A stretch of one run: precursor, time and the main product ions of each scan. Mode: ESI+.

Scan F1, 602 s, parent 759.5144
{"moz": [341.302,389.161,391.205,691.526,692.532,693.537,755.580,756.616,757.539,757.596], "int": [8,7,15,100,62,23,10,10,25,29]}

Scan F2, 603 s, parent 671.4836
{"moz": [161.136,305.113,387.237,433.327,434.337,603.498,604.483,605.491,668.536,669.548], "int": [10,14,12,26,8,100,23,13,26,37]}

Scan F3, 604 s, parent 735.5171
{"moz": [349.197,350.199,603.488,665.519,667.522,668.533,669.530,731.500,732.533,733.524], "int": [48,13,11,13,100,44,11,11,31,40]}

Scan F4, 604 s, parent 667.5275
{"moz": [135.114,296.141,297.133,311.301,603.497,648.532,649.539,664.442,664.493,665.491], "int": [19,30,76,21,100,50,20,20,28,43]}

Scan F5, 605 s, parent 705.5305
{"moz": [184.072,319.185,320.192,335.139,337.164,449.289,551.513,703.540,703.595,705.529], "int": [92,21,12,12,16,32,14,30,15,100]}

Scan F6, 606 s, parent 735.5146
{"moz": [184.074,349.148,349.194,603.488,667.530,668.539,669.529,731.539,732.545,733.540], "int": [23,19,68,17,100,44,16,21,49,86]}

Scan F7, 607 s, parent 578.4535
{"moz": [210.108,211.113,575.512,578.455], "int": [100,12,2,21]}

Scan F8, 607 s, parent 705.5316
{"moz": [184.073,319.186,337.155,449.285,551.496,641.507,702.499,703.538,703.599,705.531], "int": [100,15,15,14,9,11,9,21,11,71]}

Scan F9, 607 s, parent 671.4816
{"moz": [303.123,307.152,433.329,603.347,603.494,604.496,605.513,668.546,669.443,669.521], "int": [13,22,12,10,100,26,15,26,12,26]}

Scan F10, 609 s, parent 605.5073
{"moz": [220.126,234.107,235.093,237.108,239.083,239.122,241.098,241.138,603.498,605.509], "int": [3,3,5,12,4,8,7,2,10,100]}

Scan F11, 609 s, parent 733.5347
{"moz": [349.122,349.197,350.202,665.509,667.530,668.528,730.559,731.526,731.566,733.536], "int": [6,92,17,8,58,18,8,23,17,100]}

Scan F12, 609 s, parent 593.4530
{"moz": [124.116,222.115,223.093,225.052,225.108,226.109,549.434,591.441,591.493,593.457], "int": [5,4,10,4,100,8,4,11,7,43]}

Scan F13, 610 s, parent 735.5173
{"moz": [349.199,350.206,365.180,667.399,667.524,668.527,669.509,732.534,732.579,733.538], "int": [56,13,8,12,100,52,12,12,12,86]}

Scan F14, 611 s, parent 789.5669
{"moz": [239.092,419.203,421.220,422.204,423.234,533.348,719.557,720.558,787.568,789.578], "int": [31,19,49,17,19,14,27,17,40,100]}

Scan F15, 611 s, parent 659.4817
{"moz": [289.138,290.212,293.134,294.135,591.428,591.500,592.493,657.477,657.545,659.485], "int": [39,24,100,18,18,72,35,37,38,27]}

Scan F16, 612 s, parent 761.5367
{"moz": [184.073,393.219,691.525,693.543,694.552,695.539,757.596,758.542,758.603,759.555], "int": [16,27,19,100,46,23,15,22,25,54]}

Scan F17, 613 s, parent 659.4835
{"moz": [289.137,291.119,293.132,294.144,295.152,591.494,592.409,592.495,593.498,657.523], "int": [22,7,34,5,5,100,8,43,6,11]}

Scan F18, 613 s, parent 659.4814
{"moz": [289.146,290.207,291.111,293.138,301.201,591.494,592.500,593.499,657.530,659.475], "int": [7,5,5,21,7,100,47,11,13,7]}

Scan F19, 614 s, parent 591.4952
{"moz": [121.100,221.091,222.095,224.125,225.107,313.257,369.330,518.367,589.444,591.489], "int": [4,5,5,7,33,4,3,4,4,100]}

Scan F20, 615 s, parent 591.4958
{"moz": [147.108,222.092,222.114,224.123,225.076,225.109,256.260,308.295,369.350,591.499], "int": [9,6,8,6,7,41,6,7,6,100]}

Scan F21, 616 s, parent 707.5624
{"moz": [163.142,184.073,337.160,338.152,643.534,704.603,705.457,705.526,705.582,707.554], "int": [9,36,38,13,10,13,11,47,13,100]}

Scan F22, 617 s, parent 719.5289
{"moz": [235.133,349.188,351.179,352.166,369.348,702.589,717.487,717.545,717.581,719.522], "int": [13,8,100,24,17,13,10,19,21,75]}

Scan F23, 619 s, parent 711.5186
{"moz": [161.133,327.219,369.342,643.356,643.524,644.421,644.524,645.526,708.559,709.545], "int": [7,8,7,6,100,7,53,9,16,10]}

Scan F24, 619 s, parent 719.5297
{"moz": [349.191,351.177,352.179,369.343,702.581,716.576,717.436,717.536,717.620,719.525], "int": [16,100,27,13,11,12,7,38,12,76]}

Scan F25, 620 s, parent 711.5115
{"moz": [343.175,347.146,347.181,369.348,643.526,644.408,644.531,645.542,708.560,709.504], "int": [4,4,4,4,100,4,46,12,6,5]}

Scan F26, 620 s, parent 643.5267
{"moz": [274.105,276.194,277.103,278.137,279.121,357.235,358.239,641.435,641.517,643.523], "int": [11,7,8,9,22,7,7,9,11,100]}

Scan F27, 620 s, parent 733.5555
{"moz": [183.059,363.186,365.188,477.314,551.505,667.532,668.527,731.530,731.611,733.561], "int": [12,11,12,25,15,16,14,23,11,100]}

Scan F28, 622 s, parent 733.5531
{"moz": [183.061,349.184,363.177,365.184,369.347,477.321,669.539,730.592,731.526,733.556], "int": [29,13,32,14,15,17,19,23,41,100]}

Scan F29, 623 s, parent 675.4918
{"moz": [305.133,307.149,308.154,310.170,672.547,673.555,673.586,675.493], "int": [2,100,18,2,3,2,3,37]}

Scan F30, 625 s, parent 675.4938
{"moz": [161.129,307.149,308.151,309.155,605.516,672.571,673.480,673.550,675.491], "int": [2,100,16,4,3,2,2,4,33]}

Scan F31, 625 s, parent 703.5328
{"moz": [184.073,319.187,333.168,335.149,337.162,383.325,701.482,701.514,701.559,703.538], "int": [100,27,16,15,29,23,18,22,18,46]}

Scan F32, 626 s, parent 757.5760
{"moz": [211.060,377.230,389.191,391.206,617.523,618.513,619.516,726.566,755.549,755.596], "int": [57,55,86,69,44,100,59,44,76,69]}

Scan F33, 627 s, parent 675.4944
{"moz": [305.127,307.040,307.149,308.151,309.126,605.485,605.507,606.512,673.575,675.493], "int": [9,5,100,12,6,16,15,11,10,34]}

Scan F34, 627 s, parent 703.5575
{"moz": [184.072,319.185,320.192,333.151,334.155,335.151,335.178,337.156,383.330,701.521], "int": [100,21,11,18,11,14,11,18,40,20]}

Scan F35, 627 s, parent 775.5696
{"moz": [184.070,225.065,391.243,405.225,407.236,519.339,643.528,772.599,773.579,775.572], "int": [21,16,12,37,14,17,24,12,49,100]}

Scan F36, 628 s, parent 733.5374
{"moz": [182.074,349.197,350.201,363.168,365.189,369.351,477.317,669.546,731.559,733.540], "int": [11,61,9,8,7,12,7,13,15,100]}

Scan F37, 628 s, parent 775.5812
{"moz": [184.068,225.071,391.243,405.226,406.231,407.245,519.330,643.537,773.572,775.580], "int": [13,42,14,37,14,13,23,26,58,100]}

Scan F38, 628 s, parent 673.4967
{"moz": [305.135,307.151,308.150,387.249,603.516,605.509,606.518,670.532,671.545,673.489], "int": [15,100,13,21,9,52,18,12,18,12]}

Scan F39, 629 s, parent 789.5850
{"moz": [238.106,359.224,421.220,423.244,424.247,721.581,786.604,787.555,787.629,789.574], "int": [15,20,36,28,15,21,23,23,22,100]}

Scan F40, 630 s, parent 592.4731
{"moz": [161.132,224.023,224.125,225.123,313.277,341.301,517.366,589.529,590.497,592.471], "int": [3,2,100,9,2,2,3,2,3,23]}

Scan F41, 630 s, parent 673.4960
{"moz": [307.148,308.152,333.231,605.423,605.514,606.515,670.542,671.517,671.563,673.490], "int": [100,9,9,9,67,37,14,7,12,10]}

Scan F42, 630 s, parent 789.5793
{"moz": [419.206,419.241,421.223,423.234,719.531,720.536,786.588,787.562,787.598,789.578], "int": [15,12,23,25,17,11,18,25,27,100]}

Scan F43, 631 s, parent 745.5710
{"moz": [373.195,374.195,375.208,377.230,378.232,385.269,606.507,742.553,743.564,745.569], "int": [32,19,71,45,28,19,24,33,68,100]}

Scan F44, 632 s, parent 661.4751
{"moz": [293.134,294.136,295.143,591.489,592.475,592.505,658.525,658.558,659.503,661.484], "int": [100,12,6,18,8,6,6,8,5,31]}

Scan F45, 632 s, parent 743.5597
{"moz": [373.195,374.198,375.212,376.215,377.223,385.271,605.508,606.513,741.548,743.557], "int": [100,31,49,29,42,29,68,36,66,76]}

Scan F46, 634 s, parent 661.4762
{"moz": [291.110,293.129,294.141,295.142,591.499,592.482,593.488,658.555,659.507,659.557], "int": [16,100,16,18,36,13,7,16,11,23]}

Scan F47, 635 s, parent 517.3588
{"moz": [104.966,123.120,145.998,161.089,379.279,485.300,499.295,515.326,515.351,517.358], "int": [7,6,5,5,5,6,7,10,11,100]}

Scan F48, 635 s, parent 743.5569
{"moz": [373.194,374.201,375.214,376.214,377.231,605.506,606.509,607.496,741.539,743.552], "int": [73,25,83,25,39,64,28,18,60,100]}

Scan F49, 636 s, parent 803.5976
{"moz": [184.044,184.070,253.102,419.276,433.261,435.227,547.365,669.525,801.583,803.589], "int": [13,21,23,15,32,12,16,28,65,100]}

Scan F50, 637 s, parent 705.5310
{"moz": [155.033,184.073,335.184,336.180,383.325,449.273,551.499,703.501,703.559,705.528], "int": [36,100,28,26,26,21,25,31,49,98]}

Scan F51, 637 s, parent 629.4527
{"moz": [147.110,161.131,175.149,215.177,261.106,262.111,263.119,369.356,626.508,627.502], "int": [10,10,9,6,100,11,11,13,6,6]}

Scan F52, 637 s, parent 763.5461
{"moz": [184.069,261.104,369.351,393.221,631.521,695.556,696.565,760.582,761.528,761.569], "int": [21,33,25,32,27,100,50,24,26,44]}

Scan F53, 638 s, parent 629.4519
{"moz": [123.109,261.106,262.107,263.121,362.304,369.340,626.508,627.469,627.511,629.456], "int": [5,100,11,6,9,10,19,8,13,19]}

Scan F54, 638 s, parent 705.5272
{"moz": [155.031,184.072,335.180,336.183,383.327,449.294,573.479,702.516,703.535,705.534], "int": [14,73,100,29,14,15,15,18,84,57]}

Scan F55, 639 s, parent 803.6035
{"moz": [184.069,251.089,253.103,419.280,433.220,435.220,799.591,799.620,800.623,801.589], "int": [37,20,24,29,26,30,24,24,23,100]}

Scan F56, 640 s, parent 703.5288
{"moz": [184.071,333.168,335.179,336.183,337.183,447.305,573.486,632.520,701.512,703.525], "int": [29,6,100,16,6,6,5,6,10,57]}

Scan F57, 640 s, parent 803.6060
{"moz": [184.067,251.087,419.268,433.248,435.232,669.547,799.596,800.600,801.607,803.613], "int": [16,20,14,20,24,25,16,20,100,83]}

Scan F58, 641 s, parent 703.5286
{"moz": [184.071,333.166,335.181,336.186,337.167,632.533,633.534,701.503,701.568,703.527], "int": [14,4,100,21,4,8,4,5,3,41]}

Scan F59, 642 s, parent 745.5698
{"moz": [197.075,375.209,377.227,378.230,491.338,605.517,606.506,606.546,743.565,745.577], "int": [13,24,98,26,8,7,7,7,25,100]}

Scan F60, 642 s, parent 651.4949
{"moz": [223.129,264.269,281.138,283.151,284.149,380.313,648.562,649.447,649.490,651.500], "int": [8,7,28,100,12,7,7,7,6,50]}

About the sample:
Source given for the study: animalia
Instrument: maXis
Preparation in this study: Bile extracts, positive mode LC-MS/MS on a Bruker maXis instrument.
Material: bile
Method: positive mode LC-MS/MS, maXis
Title: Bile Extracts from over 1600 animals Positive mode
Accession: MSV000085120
